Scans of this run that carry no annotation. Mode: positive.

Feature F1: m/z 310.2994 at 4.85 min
strong (>30%): 228.216
medium (5-30%): 229.218 310.299
weak (<5%): 88.044 102.062 116.079

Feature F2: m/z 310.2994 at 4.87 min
strong (>30%): 228.216
medium (5-30%): 229.219 310.299
weak (<5%): 88.044 102.062

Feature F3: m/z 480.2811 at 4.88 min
strong (>30%): 362.296
medium (5-30%): 117.043 363.301 398.276 400.274 444.304
weak (<5%): 156.078 167.971 364.308 399.278 445.308 456.338

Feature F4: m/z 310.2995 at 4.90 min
strong (>30%): 228.216
medium (5-30%): 229.219 310.299
weak (<5%): 88.044 102.063

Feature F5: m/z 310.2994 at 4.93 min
strong (>30%): 228.216
medium (5-30%): 229.220 310.299
weak (<5%): 88.045 102.062

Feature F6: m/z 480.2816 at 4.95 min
strong (>30%): 362.296 364.313
medium (5-30%): 117.043 363.300 365.316 398.276 400.290 444.303 446.319
weak (<5%): 156.081 167.974 399.279 401.290

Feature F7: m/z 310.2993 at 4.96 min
strong (>30%): 228.216
medium (5-30%): 229.219 310.299
weak (<5%): 88.044 102.062

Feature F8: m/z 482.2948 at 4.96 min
strong (>30%): 362.297 364.313
medium (5-30%): 363.300 365.316 400.290 444.303 446.317
weak (<5%): 117.043 366.316 398.276 401.295 402.291 447.322

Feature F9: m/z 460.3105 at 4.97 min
strong (>30%): 364.312 392.309 400.290
medium (5-30%): 162.091 362.296 363.299 365.315 390.293 393.311 398.276 401.293 402.290 428.285 429.292 430.282 460.314
weak (<5%): 102.063 130.062 144.078 156.078 350.300 424.332 426.269 431.288

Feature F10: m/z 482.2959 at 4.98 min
strong (>30%): 364.313
medium (5-30%): 362.297 365.316 400.290 402.288 446.318
weak (<5%): 363.300 366.320 401.293 447.322

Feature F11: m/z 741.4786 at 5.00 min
strong (>30%): 741.477
medium (5-30%): 487.246 495.291
weak (<5%): 105.041 257.157 311.246 312.250 325.225 364.311 446.314 488.251 495.382 496.294 497.295 739.366 739.444

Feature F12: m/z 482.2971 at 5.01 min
strong (>30%): 364.313 400.291
medium (5-30%): 365.316 401.294 402.289 446.319
weak (<5%): 366.319 403.293 447.322

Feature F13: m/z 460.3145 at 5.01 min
strong (>30%): 364.312 392.309 400.291
medium (5-30%): 102.063 162.090 365.317 393.312 401.294 402.288 428.286 429.290 430.285 460.314
weak (<5%): 144.077 350.297 366.318 403.290

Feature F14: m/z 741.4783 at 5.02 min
strong (>30%): 741.478
medium (5-30%): 446.319 487.252 495.291
weak (<5%): 117.043 247.087 257.160 279.106 311.245 364.314 381.286 482.295 484.290 488.254 496.302 738.450 739.437

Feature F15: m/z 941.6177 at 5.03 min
strong (>30%): 446.319 482.297
medium (5-30%): 364.313 400.291 402.289 447.322 483.300 484.294
weak (<5%): 365.316 401.294 448.326 485.296

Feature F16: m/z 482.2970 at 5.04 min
strong (>30%): 364.313
medium (5-30%): 365.316 400.291 401.294 402.289 446.318
weak (<5%): 366.319 403.292 447.322

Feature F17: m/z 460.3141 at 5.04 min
strong (>30%): 364.313 392.309 400.291
medium (5-30%): 162.090 365.316 393.312 401.294 402.289 428.287 430.285
weak (<5%): 102.062 144.078 350.295 366.319 403.291 424.334 429.290 460.314

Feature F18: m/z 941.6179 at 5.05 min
strong (>30%): 446.319 482.297
medium (5-30%): 364.313 365.317 400.291 447.322 483.300 484.295
weak (<5%): 402.289 448.325 485.298

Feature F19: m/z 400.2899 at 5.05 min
strong (>30%): 364.312
medium (5-30%): 365.316 400.291
weak (<5%): 366.320

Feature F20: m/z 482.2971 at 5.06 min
strong (>30%): 364.313
medium (5-30%): 365.316 400.291 401.294 402.289 446.319
weak (<5%): 366.319 447.323

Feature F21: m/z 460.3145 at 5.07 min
strong (>30%): 364.313 392.309 400.291
medium (5-30%): 162.090 365.316 393.312 401.294 402.288 428.287
weak (<5%): 102.062 144.078 350.296 366.319 424.336 429.289 430.285 460.314

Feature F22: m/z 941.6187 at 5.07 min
strong (>30%): 446.319 482.297
medium (5-30%): 364.313 365.316 400.291 447.323 483.300 484.295
weak (<5%): 448.326 485.297

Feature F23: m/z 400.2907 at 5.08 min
strong (>30%): 364.312
medium (5-30%): 365.316 400.290

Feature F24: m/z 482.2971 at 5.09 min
strong (>30%): 364.313
medium (5-30%): 365.316 400.291 446.319
weak (<5%): 366.319 402.289 447.322

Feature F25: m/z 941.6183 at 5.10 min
strong (>30%): 446.319
medium (5-30%): 364.313 447.323 482.297 483.300 484.295
weak (<5%): 365.316 400.291 448.326

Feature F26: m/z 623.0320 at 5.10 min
strong (>30%): 477.985 540.004 623.032
medium (5-30%): 289.930 331.944 351.951 393.963 413.970 415.965 455.983 457.978 475.989 541.007 558.014
weak (<5%): 290.914 353.947 478.980

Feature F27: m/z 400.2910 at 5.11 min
strong (>30%): 364.313
medium (5-30%): 365.316 400.291
weak (<5%): 366.321

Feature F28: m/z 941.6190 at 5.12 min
strong (>30%): 446.319
medium (5-30%): 364.313 365.316 447.323 482.297 483.300 484.295
weak (<5%): 400.291 448.326

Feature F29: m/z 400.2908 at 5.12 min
strong (>30%): 364.313
medium (5-30%): 365.316 400.290
weak (<5%): 366.319

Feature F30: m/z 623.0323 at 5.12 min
strong (>30%): 540.004 623.032
medium (5-30%): 289.932 331.944 351.950 393.963 413.971 415.967 455.983 475.990 477.985 541.007 558.015
weak (<5%): 290.915 457.979

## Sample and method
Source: Moorena bouillonii
Acquired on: impact HD
Study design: Crude extracts of field-collected -cultured Moorena bouillonii and related Lyngbya cyanobacteria from many tropical sites were profiled by LC-MS/MS for molecular networking. Samples include QC and analysis blanks; sites include shrimp-associated and non-associated collections.
Latitude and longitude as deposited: 13.44 N, 144.64 E
Setting: Guam
Material: cyanobacterial biomass
Shrimp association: shrimp
Extract: dichloromethane-methanol (2:1)
Title: Moorena bouillonii extracts
Accession: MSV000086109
